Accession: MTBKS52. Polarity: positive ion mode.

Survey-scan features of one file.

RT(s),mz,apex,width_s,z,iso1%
852,422.378,1.4e1,4,-,-
852,445.315,8.9e0,4,-,-
852,574.507,7.1e0,6,-,-
853,101.069,1.9e1,5,-,-
853,628.585,7.1e0,4,-,-
853,424.373,9.1e0,7,-,-
854,125.964,1.3e1,2,-,-
854,580.563,8.1e0,5,-,-
854,644.606,1.0e1,3,-,-
854,760.554,8.1e0,2,-,-
855,711.455,5.3e1,7,1,40
855,538.519,1.2e1,3,-,-
855,245.877,2.8e1,9,-,-
855,384.192,2.4e1,4,-,-
855,313.906,1.3e1,5,-,-
856,384.683,2.0e1,3,-,-
856,616.404,9.6e0,4,-,-
856,125.971,8.1e0,4,-,-
856,487.338,8.1e0,4,-,-
856,223.983,2.3e1,5,-,-
856,630.575,9.1e0,4,-,-
857,110.019,1.7e1,16,-,-
857,733.433,4.7e1,2,-,-
857,658.493,1.2e1,8,-,-
857,566.562,9.1e0,6,-,-
857,604.566,8.1e0,6,-,-
858,117.960,1.3e1,8,-,-
858,650.637,1.1e1,3,-,-
858,243.884,5.0e1,7,-,-
858,564.529,1.3e1,5,-,-
858,548.508,8.1e0,5,-,-
858,364.315,8.1e0,4,-,-
859,355.284,1.2e1,4,-,-
859,424.361,1.0e1,3,-,-
859,480.443,9.1e0,4,-,-
860,512.408,8.0e0,3,-,-
860,633.410,5.3e1,4,-,-
860,599.398,4.1e1,4,-,-
860,186.976,3.8e1,13,-,-
860,263.235,2.3e1,4,-,-
